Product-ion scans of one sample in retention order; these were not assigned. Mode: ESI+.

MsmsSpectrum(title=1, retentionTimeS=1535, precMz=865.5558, mass=[431.2033, 432.2082, 433.2538, 434.2599, 445.2184, 446.2253, 447.2328, 459.2344, 460.2407, 461.2471, 462.2532, 505.2407, 519.2579, 533.2740, 534.2767, 592.2889, 593.2959, 594.2997, 595.3033, 865.5546], relInt=[79, 47, 131, 55, 133, 120, 87, 258, 304, 235, 60, 94, 47, 217, 58, 156, 999, 327, 65, 332])

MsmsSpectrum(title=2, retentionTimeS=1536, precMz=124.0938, mass=[62.9323, 64.9307, 77.0425, 79.0582, 82.0691, 83.0646, 105.0495, 106.0701, 107.0780, 121.0940, 121.9721, 122.1024, 124.0929], relInt=[76, 83, 47, 44, 25, 54, 20, 56, 34, 22, 23, 738, 999])

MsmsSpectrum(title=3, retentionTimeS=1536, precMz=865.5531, mass=[81.0744, 417.2235, 431.2015, 431.2383, 432.2089, 432.2478, 433.2541, 434.2598, 445.2176, 446.2242, 447.2325, 459.2350, 460.2414, 461.2471, 462.2528, 473.2515, 474.2546, 476.2746, 505.2422, 506.2437, 519.2578, 533.2740, 534.2772, 592.2894, 593.2960, 594.2990, 595.3033, 865.5546], relInt=[33, 65, 113, 34, 56, 42, 157, 79, 162, 113, 91, 222, 404, 246, 98, 55, 34, 31, 103, 36, 43, 218, 70, 156, 999, 394, 99, 349])

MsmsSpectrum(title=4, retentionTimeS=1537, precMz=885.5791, mass=[417.2227, 431.2024, 432.2090, 432.2458, 433.2179, 433.2549, 434.2601, 445.2188, 445.2552, 446.2253, 447.2335, 459.2348, 460.2415, 461.2495, 462.2543, 473.2508, 474.2565, 477.2446, 487.2661, 505.2415, 506.2447, 519.2579, 533.2733, 534.2775, 593.2961, 870.5939, 871.5964, 885.5801], relInt=[135, 350, 195, 103, 127, 445, 189, 437, 169, 322, 370, 964, 999, 781, 167, 283, 157, 107, 135, 380, 109, 114, 450, 147, 98, 583, 282, 449])

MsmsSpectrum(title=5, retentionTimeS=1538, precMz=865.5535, mass=[81.0741, 417.2227, 418.2285, 419.2377, 431.2023, 432.2086, 432.2454, 433.2545, 434.2585, 445.2184, 446.2249, 447.2320, 448.2374, 459.2348, 460.2411, 461.2479, 462.2520, 473.2512, 477.2446, 505.2421, 519.2552, 533.2734, 534.2772, 592.2883, 593.2960, 594.2992, 595.3025, 865.5536], relInt=[27, 42, 30, 31, 72, 56, 31, 126, 55, 147, 96, 65, 26, 199, 323, 232, 67, 50, 27, 79, 30, 189, 63, 142, 999, 401, 65, 321])

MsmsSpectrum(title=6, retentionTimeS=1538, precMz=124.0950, mass=[62.9324, 64.9306, 65.0425, 77.0428, 79.0588, 82.0699, 83.0647, 92.0544, 105.0500, 106.0702, 107.0777, 120.0867, 121.0944, 121.9727, 122.1026, 124.0930], relInt=[81, 72, 18, 41, 75, 32, 47, 29, 23, 76, 35, 20, 21, 32, 812, 999])

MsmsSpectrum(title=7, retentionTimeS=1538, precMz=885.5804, mass=[417.2231, 431.2025, 431.2390, 432.2088, 433.2545, 434.2600, 445.2195, 445.2546, 446.2244, 447.2330, 459.2348, 460.2415, 461.2494, 462.2541, 473.2509, 474.2555, 477.2454, 487.2663, 505.2418, 519.2573, 531.2582, 533.2734, 534.2777, 593.2955, 609.2906, 870.5928, 871.5964, 885.5801], relInt=[115, 341, 121, 175, 478, 223, 449, 149, 336, 314, 946, 999, 772, 144, 265, 140, 128, 142, 419, 106, 117, 525, 173, 131, 127, 709, 356, 539])

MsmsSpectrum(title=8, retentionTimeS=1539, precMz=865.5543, mass=[417.2237, 418.2297, 431.2026, 432.2082, 432.2466, 433.2172, 433.2545, 434.2601, 445.2186, 446.2251, 447.2333, 459.2349, 460.2420, 461.2493, 462.2529, 473.2509, 474.2571, 477.2454, 505.2421, 506.2442, 519.2571, 533.2738, 534.2776, 592.2891, 593.2966, 594.2999, 595.3026, 865.5544], relInt=[46, 28, 105, 59, 41, 26, 137, 55, 169, 142, 93, 235, 333, 257, 75, 59, 27, 29, 91, 31, 36, 217, 71, 154, 999, 371, 67, 331])

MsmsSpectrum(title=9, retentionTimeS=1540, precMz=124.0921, mass=[62.9323, 64.9308, 77.0425, 79.0582, 80.0538, 82.0699, 83.0648, 106.0706, 107.0780, 120.0870, 121.0953, 121.9720, 122.1025, 124.0931], relInt=[97, 97, 53, 81, 24, 35, 54, 74, 45, 20, 25, 28, 999, 905])

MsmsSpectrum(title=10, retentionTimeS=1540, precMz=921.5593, mass=[494.2004, 495.1757, 509.1909, 522.1989, 523.2067, 537.2242, 538.2260, 539.2255, 625.2426, 626.2472, 627.2426, 642.2473, 643.2542, 644.2570, 645.2511, 646.2567, 785.5952, 786.6011, 921.5585], relInt=[50, 57, 64, 52, 101, 154, 75, 60, 246, 78, 53, 93, 999, 355, 318, 60, 179, 78, 328])

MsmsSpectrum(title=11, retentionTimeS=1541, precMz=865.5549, mass=[81.0738, 417.2227, 418.2296, 431.2023, 431.2390, 432.2070, 432.2453, 433.2547, 434.2598, 445.2185, 445.2543, 446.2253, 447.2321, 448.2389, 459.2344, 460.2420, 461.2488, 462.2524, 473.2509, 505.2418, 519.2576, 533.2732, 534.2771, 592.2881, 593.2959, 594.2989, 595.3019, 865.5538], relInt=[34, 50, 28, 103, 30, 56, 33, 171, 69, 156, 29, 114, 85, 27, 225, 335, 272, 67, 46, 79, 36, 205, 64, 158, 999, 373, 85, 354])

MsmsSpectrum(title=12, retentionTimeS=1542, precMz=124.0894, mass=[62.9324, 64.9308, 77.0427, 79.0582, 82.0696, 83.0644, 106.0706, 107.0778, 121.0943, 121.9725, 122.1024, 124.0930], relInt=[83, 96, 63, 46, 34, 54, 69, 38, 25, 30, 962, 999])

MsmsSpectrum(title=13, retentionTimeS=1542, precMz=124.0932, mass=[62.9326, 64.9306, 77.0426, 79.0586, 82.0697, 83.0649, 106.0708, 107.0782, 120.0865, 121.0945, 121.9722, 122.1025, 124.0931], relInt=[70, 103, 45, 45, 24, 46, 63, 42, 15, 24, 20, 771, 999])

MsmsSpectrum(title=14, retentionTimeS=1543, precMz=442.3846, mass=[93.0745, 121.0713, 149.0675, 176.0785, 177.0820, 442.3845], relInt=[100, 39, 119, 629, 82, 999])

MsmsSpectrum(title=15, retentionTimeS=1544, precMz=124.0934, mass=[62.9326, 64.9308, 77.0424, 79.0581, 82.0698, 83.0647, 92.0541, 106.0704, 107.0780, 120.0869, 121.0942, 121.9725, 122.1026, 124.0932], relInt=[79, 85, 31, 39, 37, 58, 14, 54, 31, 15, 13, 29, 726, 999])

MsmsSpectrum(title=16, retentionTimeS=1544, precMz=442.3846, mass=[67.0215, 91.0587, 93.0747, 121.0706, 149.0672, 176.0787, 177.0817, 442.3845], relInt=[22, 33, 119, 40, 172, 711, 77, 999])

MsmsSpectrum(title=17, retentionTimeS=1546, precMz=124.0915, mass=[62.9324, 64.9308, 65.0419, 77.0428, 79.0582, 82.0693, 83.0647, 105.0498, 106.0702, 107.0774, 121.0947, 121.9715, 122.1025, 124.0930], relInt=[83, 84, 14, 42, 41, 43, 57, 14, 44, 35, 28, 26, 754, 999])

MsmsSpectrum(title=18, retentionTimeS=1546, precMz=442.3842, mass=[93.0747, 121.0707, 149.0671, 176.0789, 177.0818, 442.3842], relInt=[106, 34, 117, 612, 61, 999])

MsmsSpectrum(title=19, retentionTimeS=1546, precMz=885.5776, mass=[417.2235, 431.2025, 432.2080, 433.2548, 445.2187, 445.2521, 446.2253, 447.2337, 459.2344, 460.2416, 461.2496, 462.2538, 473.2511, 474.2567, 487.2682, 505.2418, 506.2455, 515.2656, 533.2737, 534.2764, 575.2850, 576.2885, 593.2967, 594.3001, 819.6697, 870.5935, 871.5960, 885.5812], relInt=[76, 148, 90, 237, 280, 92, 178, 166, 533, 674, 455, 138, 262, 106, 112, 237, 83, 75, 373, 106, 334, 110, 264, 140, 86, 389, 166, 999])

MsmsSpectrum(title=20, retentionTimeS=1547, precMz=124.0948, mass=[62.9325, 64.9308, 77.0425, 79.0585, 82.0697, 83.0647, 105.0504, 106.0711, 107.0777, 120.0863, 121.0939, 121.9724, 122.1026, 124.0931], relInt=[113, 89, 48, 58, 45, 51, 24, 62, 26, 17, 18, 28, 880, 999])

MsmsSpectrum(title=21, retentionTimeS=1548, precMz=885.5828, mass=[431.2032, 433.2543, 434.2614, 445.2186, 445.2548, 446.2245, 447.2344, 459.2348, 459.2712, 460.2415, 461.2482, 462.2531, 473.2504, 474.2562, 487.2671, 505.2415, 515.2621, 519.2591, 533.2742, 534.2776, 575.2852, 576.2883, 593.2963, 819.6695, 869.5859, 870.5920, 871.5968, 885.5812], relInt=[102, 135, 78, 228, 139, 175, 133, 601, 79, 593, 401, 92, 309, 84, 141, 227, 117, 108, 286, 101, 918, 364, 225, 97, 105, 302, 111, 999])

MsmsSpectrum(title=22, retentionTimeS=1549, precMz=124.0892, mass=[62.9323, 64.9306, 77.0427, 79.0584, 80.0540, 82.0695, 83.0652, 106.0707, 107.0779, 120.0864, 121.0948, 121.9722, 122.1025, 124.0931], relInt=[99, 79, 61, 50, 17, 21, 64, 60, 47, 22, 23, 32, 826, 999])

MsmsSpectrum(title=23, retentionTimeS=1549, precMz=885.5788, mass=[431.2036, 432.2080, 433.2548, 434.2602, 444.2470, 445.2186, 445.2555, 446.2252, 447.2341, 459.2350, 459.2710, 460.2412, 461.2493, 462.2537, 472.2432, 473.2511, 474.2547, 487.2669, 488.2715, 505.2420, 515.2636, 533.2732, 575.2859, 576.2891, 593.2968, 869.5859, 870.5918, 885.5813], relInt=[111, 59, 110, 56, 61, 156, 127, 115, 95, 623, 69, 360, 233, 62, 56, 353, 121, 153, 61, 134, 141, 97, 999, 321, 57, 133, 108, 583])

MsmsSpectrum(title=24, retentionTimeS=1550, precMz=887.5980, mass=[430.2303, 431.2027, 433.2546, 444.2109, 444.2472, 445.2189, 445.2551, 446.2246, 446.2595, 447.2332, 459.2348, 459.2708, 460.2406, 461.2486, 473.2506, 474.2544, 487.2668, 488.2712, 505.2417, 515.2630, 516.2660, 575.2860, 576.2892, 577.2927, 869.5862, 870.5900, 885.5810, 887.5939], relInt=[74, 103, 96, 69, 65, 172, 147, 113, 61, 89, 626, 66, 393, 217, 360, 155, 161, 86, 125, 152, 60, 999, 395, 78, 120, 93, 369, 229])

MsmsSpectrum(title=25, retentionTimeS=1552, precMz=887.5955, mass=[430.2303, 431.2029, 432.2079, 433.2542, 444.2108, 444.2473, 445.2183, 445.2545, 446.2245, 446.2587, 447.2327, 459.2349, 460.2406, 461.2481, 473.2506, 474.2550, 487.2670, 488.2718, 505.2418, 515.2626, 516.2660, 575.2855, 576.2889, 577.2920, 869.5854, 870.5891, 885.5809, 887.5915], relInt=[68, 108, 62, 107, 62, 72, 170, 136, 115, 57, 94, 591, 406, 216, 363, 151, 138, 77, 115, 164, 64, 999, 376, 70, 114, 84, 484, 219])

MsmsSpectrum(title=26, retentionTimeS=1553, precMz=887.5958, mass=[430.2306, 431.2029, 432.2083, 433.2551, 434.2607, 444.2475, 445.2186, 445.2552, 446.2247, 447.2332, 459.2352, 460.2408, 461.2482, 462.2532, 473.2513, 474.2552, 487.2674, 488.2712, 505.2419, 515.2631, 516.2668, 575.2858, 576.2891, 577.2921, 869.5862, 870.5894, 885.5815, 887.5916], relInt=[58, 121, 64, 112, 70, 59, 172, 130, 116, 101, 551, 370, 215, 66, 340, 129, 134, 67, 103, 181, 68, 999, 380, 75, 117, 71, 636, 247])

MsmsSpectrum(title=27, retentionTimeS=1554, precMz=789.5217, mass=[403.2052, 418.2313, 419.2375, 431.2041, 431.2397, 432.2104, 433.2542, 434.2624, 445.2206, 445.2543, 446.2260, 447.2337, 459.2347, 460.2418, 461.2495, 462.2547, 473.2521, 474.2563, 505.2423, 533.2722, 789.5217], relInt=[30, 36, 46, 117, 27, 62, 144, 39, 139, 41, 98, 101, 76, 155, 129, 39, 42, 31, 52, 34, 999])

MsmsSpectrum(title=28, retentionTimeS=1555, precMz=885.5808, mass=[417.2227, 419.2382, 430.2310, 431.2028, 432.2084, 433.2548, 434.2605, 444.2110, 444.2469, 445.2191, 445.2550, 446.2252, 447.2337, 459.2350, 460.2415, 461.2491, 462.2533, 473.2510, 474.2552, 487.2673, 488.2720, 505.2419, 515.2631, 575.2859, 576.2893, 869.5862, 870.5897, 885.5814], relInt=[71, 58, 62, 165, 84, 163, 90, 60, 70, 236, 144, 166, 146, 612, 437, 263, 67, 357, 126, 145, 63, 142, 161, 947, 280, 116, 63, 999])

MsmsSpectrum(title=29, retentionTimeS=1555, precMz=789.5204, mass=[404.2113, 405.2216, 417.2231, 418.2278, 419.2368, 431.2024, 432.2071, 432.2433, 433.2166, 433.2550, 434.2602, 445.2180, 445.2537, 446.2244, 446.2613, 447.2342, 448.2380, 459.2343, 460.2421, 461.2487, 462.2534, 473.2505, 474.2563, 505.2418, 506.2449, 533.2742, 729.4966, 789.5201], relInt=[23, 20, 47, 41, 35, 82, 48, 31, 21, 138, 55, 118, 20, 100, 22, 100, 23, 71, 128, 129, 54, 44, 29, 55, 21, 48, 27, 999])

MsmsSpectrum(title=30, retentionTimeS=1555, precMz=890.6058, mass=[430.2301, 431.2354, 444.2099, 444.2468, 445.2169, 445.2527, 446.2220, 446.2580, 447.2295, 459.2342, 460.2386, 461.2446, 462.2512, 473.2502, 474.2538, 475.2589, 487.2671, 488.2701, 505.2415, 506.2451, 515.2625, 516.2659, 575.2855, 576.2887, 577.2910, 870.5889, 871.5928, 888.5962], relInt=[76, 67, 65, 57, 125, 144, 100, 112, 66, 483, 609, 242, 109, 270, 350, 84, 108, 151, 62, 78, 149, 188, 626, 999, 259, 198, 88, 281])

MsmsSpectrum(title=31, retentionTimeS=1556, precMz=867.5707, mass=[417.2207, 431.2024, 432.2086, 432.2458, 433.2549, 434.2597, 445.2190, 446.2250, 447.2342, 459.2352, 460.2420, 461.2496, 462.2531, 473.2505, 505.2413, 506.2456, 533.2728, 534.2772, 592.2880, 593.2962, 594.2994, 867.5690], relInt=[78, 127, 53, 52, 140, 102, 217, 163, 125, 265, 383, 359, 85, 58, 158, 49, 342, 138, 122, 469, 161, 999])

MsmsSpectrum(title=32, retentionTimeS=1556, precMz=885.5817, mass=[417.2222, 419.2378, 430.2307, 431.2022, 432.2076, 433.2543, 434.2600, 444.2101, 444.2469, 445.2184, 445.2544, 446.2249, 447.2332, 459.2345, 460.2410, 461.2489, 462.2528, 473.2506, 474.2550, 487.2668, 488.2715, 505.2413, 515.2629, 575.2857, 576.2890, 869.5862, 870.5897, 885.5812], relInt=[67, 56, 55, 168, 87, 161, 93, 55, 63, 237, 127, 163, 152, 545, 399, 263, 70, 314, 115, 126, 51, 140, 122, 711, 219, 93, 52, 999])

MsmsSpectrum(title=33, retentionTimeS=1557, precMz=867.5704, mass=[417.2232, 418.2295, 431.2035, 431.2387, 432.2092, 433.2538, 434.2606, 445.2194, 445.2543, 446.2253, 447.2328, 448.2367, 459.2344, 460.2426, 461.2481, 462.2537, 473.2485, 474.2559, 477.2453, 505.2413, 506.2448, 519.2566, 533.2738, 534.2770, 592.2891, 593.2961, 594.2995, 867.5693], relInt=[61, 48, 154, 47, 90, 186, 124, 222, 48, 167, 173, 52, 306, 475, 307, 99, 55, 56, 50, 152, 60, 59, 396, 111, 117, 514, 150, 999])

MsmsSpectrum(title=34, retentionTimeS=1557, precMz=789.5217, mass=[403.2062, 417.2211, 418.2305, 419.2381, 420.2425, 431.2028, 431.2379, 432.2073, 432.2463, 433.2141, 433.2540, 434.2582, 445.2181, 445.2542, 446.2246, 446.2598, 447.2325, 448.2375, 459.2339, 460.2420, 461.2486, 462.2553, 473.2493, 474.2566, 505.2411, 506.2463, 533.2731, 789.5211], relInt=[29, 44, 42, 43, 27, 151, 40, 90, 27, 27, 165, 80, 231, 42, 144, 33, 106, 42, 105, 158, 168, 55, 62, 39, 69, 25, 40, 999])

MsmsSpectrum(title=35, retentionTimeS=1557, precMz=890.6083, mass=[431.2358, 432.2065, 444.2464, 445.2173, 445.2531, 446.2227, 446.2578, 447.2292, 459.2345, 460.2388, 460.2748, 461.2449, 462.2517, 473.2505, 474.2542, 475.2580, 487.2666, 488.2701, 506.2447, 515.2623, 516.2662, 575.2853, 576.2886, 577.2917, 870.5889, 871.5930, 887.5898, 888.5957], relInt=[69, 52, 55, 100, 122, 99, 98, 66, 394, 507, 57, 214, 79, 239, 282, 70, 83, 123, 68, 136, 161, 611, 999, 251, 205, 80, 55, 288])

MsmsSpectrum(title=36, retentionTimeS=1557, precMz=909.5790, mass=[73.0507, 431.1035, 907.5628, 909.5774], relInt=[127, 52, 481, 999])

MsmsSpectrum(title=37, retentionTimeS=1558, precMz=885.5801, mass=[417.2227, 419.2380, 430.2307, 431.2027, 432.2087, 432.2457, 433.2545, 434.2603, 444.2473, 445.2187, 445.2547, 446.2249, 447.2338, 459.2349, 460.2411, 461.2489, 462.2531, 473.2509, 474.2555, 487.2670, 488.2717, 505.2418, 515.2632, 575.2857, 576.2890, 869.5859, 870.5894, 885.5813], relInt=[66, 55, 58, 158, 82, 50, 157, 90, 58, 226, 119, 153, 137, 543, 396, 247, 64, 308, 115, 128, 57, 129, 125, 724, 221, 95, 55, 999])

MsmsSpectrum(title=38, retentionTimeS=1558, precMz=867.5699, mass=[417.2238, 418.2276, 431.2035, 431.2396, 432.2094, 432.2466, 433.2553, 434.2598, 445.2191, 446.2251, 447.2337, 448.2385, 459.2352, 460.2423, 461.2492, 462.2527, 473.2509, 474.2560, 476.2738, 505.2416, 506.2446, 519.2581, 533.2741, 534.2774, 592.2895, 593.2960, 594.2996, 867.5698], relInt=[69, 42, 172, 39, 103, 42, 205, 98, 235, 176, 166, 54, 288, 500, 362, 99, 76, 36, 40, 202, 63, 59, 428, 141, 134, 433, 161, 999])

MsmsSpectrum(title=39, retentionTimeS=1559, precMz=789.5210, mass=[403.2070, 417.2226, 418.2267, 431.2025, 431.2392, 432.2078, 432.2453, 433.2152, 433.2545, 434.2613, 445.2178, 445.2540, 446.2242, 446.2596, 447.2325, 448.2412, 459.2343, 460.2418, 461.2478, 462.2535, 473.2497, 474.2539, 505.2405, 533.2723, 534.2757, 729.5005, 789.5206], relInt=[29, 48, 33, 108, 32, 54, 40, 27, 138, 54, 136, 29, 107, 43, 103, 24, 65, 152, 171, 32, 33, 31, 64, 49, 28, 32, 999])

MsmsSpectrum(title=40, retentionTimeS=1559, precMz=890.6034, mass=[430.2298, 431.2351, 432.2063, 434.2587, 445.2173, 445.2534, 446.2227, 446.2574, 447.2295, 459.2344, 460.2388, 461.2447, 462.2510, 473.2505, 474.2538, 475.2580, 487.2667, 488.2706, 505.2420, 506.2441, 515.2628, 516.2665, 575.2857, 576.2888, 577.2913, 870.5883, 871.5924, 888.5964], relInt=[74, 67, 65, 63, 126, 145, 107, 125, 81, 505, 609, 258, 103, 278, 334, 79, 108, 133, 61, 69, 128, 165, 641, 999, 215, 216, 90, 310])

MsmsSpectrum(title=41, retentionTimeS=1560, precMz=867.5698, mass=[417.2223, 431.2022, 431.2383, 432.2079, 432.2455, 433.2158, 433.2545, 434.2593, 445.2188, 446.2245, 447.2328, 448.2375, 459.2348, 460.2412, 461.2485, 462.2533, 473.2499, 474.2561, 477.2447, 505.2417, 506.2442, 519.2566, 533.2736, 534.2763, 592.2876, 593.2956, 594.2992, 867.5693], relInt=[46, 163, 33, 76, 47, 39, 164, 76, 188, 165, 143, 53, 255, 438, 318, 91, 62, 37, 36, 171, 61, 48, 359, 131, 110, 437, 164, 999])

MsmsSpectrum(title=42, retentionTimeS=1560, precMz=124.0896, mass=[62.9325, 64.9306, 65.0428, 77.0426, 79.0582, 82.0693, 83.0652, 105.0496, 106.0709, 107.0783, 121.0943, 121.9716, 122.1024, 124.0931], relInt=[85, 87, 18, 39, 66, 45, 66, 27, 64, 55, 21, 23, 944, 999])

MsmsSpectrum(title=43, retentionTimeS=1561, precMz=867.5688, mass=[417.2236, 419.2386, 431.2028, 432.2082, 432.2454, 433.2171, 433.2547, 434.2598, 445.2184, 446.2248, 447.2339, 448.2381, 459.2349, 460.2422, 461.2491, 462.2537, 473.2513, 474.2567, 477.2456, 505.2420, 506.2456, 519.2567, 533.2741, 534.2778, 592.2883, 593.2961, 594.2996, 867.5700], relInt=[46, 34, 140, 66, 40, 45, 158, 74, 182, 149, 132, 46, 220, 385, 303, 87, 64, 37, 39, 166, 50, 40, 346, 132, 98, 398, 146, 999])

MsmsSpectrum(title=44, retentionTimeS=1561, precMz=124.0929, mass=[62.9327, 64.9308, 77.0431, 79.0583, 82.0694, 83.0646, 92.0540, 105.0506, 106.0706, 107.0781, 120.0872, 121.0937, 121.9720, 122.1025, 124.0930], relInt=[83, 96, 44, 65, 43, 50, 19, 19, 67, 48, 22, 33, 30, 967, 999])

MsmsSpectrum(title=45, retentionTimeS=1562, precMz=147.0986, mass=[62.9324, 64.9308, 77.0426, 103.9606, 104.0545, 105.0502, 105.9591, 121.9719, 123.9704, 131.9681, 133.9662, 147.0987], relInt=[999, 994, 159, 193, 86, 52, 175, 636, 562, 990, 763, 905])

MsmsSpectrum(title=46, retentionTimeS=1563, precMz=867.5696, mass=[417.2225, 431.2020, 432.2077, 432.2465, 433.2159, 433.2539, 434.2601, 445.2186, 446.2249, 447.2328, 448.2374, 459.2347, 460.2418, 461.2488, 462.2533, 473.2506, 474.2561, 477.2461, 505.2411, 506.2445, 519.2563, 533.2734, 534.2760, 592.2880, 593.2961, 594.2990, 595.3013, 867.5697], relInt=[38, 129, 65, 35, 32, 145, 73, 172, 140, 111, 44, 200, 387, 285, 84, 57, 32, 31, 142, 52, 38, 345, 116, 103, 408, 157, 29, 999])

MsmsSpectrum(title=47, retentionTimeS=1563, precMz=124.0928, mass=[62.9326, 64.9310, 77.0426, 79.0582, 82.0698, 83.0648, 105.0503, 106.0702, 107.0780, 120.0861, 121.0945, 121.9727, 122.1024, 124.0931], relInt=[109, 82, 55, 63, 25, 41, 21, 72, 42, 20, 27, 24, 837, 999])

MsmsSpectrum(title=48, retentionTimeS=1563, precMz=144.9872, mass=[62.9325, 64.9308, 77.0426, 103.9608, 105.9592, 121.9720, 123.9706, 131.9682, 133.9665], relInt=[999, 337, 50, 189, 76, 527, 193, 854, 264])

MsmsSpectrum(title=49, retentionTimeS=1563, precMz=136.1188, mass=[77.0422, 79.0586, 120.0865, 121.0944, 122.0906, 134.1033, 136.1187], relInt=[74, 57, 129, 141, 60, 53, 999])

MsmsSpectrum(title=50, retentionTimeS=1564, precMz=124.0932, mass=[62.9327, 64.9308, 77.0427, 79.0587, 80.0533, 82.0694, 83.0649, 105.0509, 106.0704, 107.0787, 120.0864, 121.0939, 121.9717, 122.1026, 124.0932], relInt=[66, 81, 42, 35, 13, 31, 67, 15, 43, 44, 20, 24, 24, 737, 999])

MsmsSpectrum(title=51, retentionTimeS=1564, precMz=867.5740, mass=[417.2238, 419.2380, 431.2026, 432.2079, 432.2458, 433.2537, 434.2594, 445.2184, 446.2242, 447.2331, 448.2374, 459.2346, 460.2415, 461.2484, 462.2523, 473.2496, 474.2554, 477.2453, 505.2413, 505.2764, 506.2450, 519.2569, 533.2737, 534.2757, 592.2879, 593.2961, 594.2991, 867.5699], relInt=[54, 46, 149, 90, 57, 176, 84, 220, 200, 177, 47, 273, 490, 377, 95, 73, 60, 47, 182, 42, 59, 54, 378, 125, 114, 387, 124, 999])

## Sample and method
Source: Pseudo-nitzschia multistriata
Mass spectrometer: Bruker Daltonics maXis series
Study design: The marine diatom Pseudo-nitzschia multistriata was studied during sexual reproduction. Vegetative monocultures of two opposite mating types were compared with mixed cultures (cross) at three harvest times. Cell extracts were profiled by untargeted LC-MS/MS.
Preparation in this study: Cells filtered, lyophilized, sequentially extracted with dichloromethane, dichloromethane:methanol 1:1 and methanol; C18 UPLC, water/acetonitrile with formic acid, positive ESI, Bruker maXis QToF data-dependent MS/MS.
Run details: medium: artificial sea water; material: cell pellet endo-metabolites
Study: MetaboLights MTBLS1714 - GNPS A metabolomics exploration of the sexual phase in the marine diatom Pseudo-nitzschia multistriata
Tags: GNPS Metabolomics MetaboLights
MassIVE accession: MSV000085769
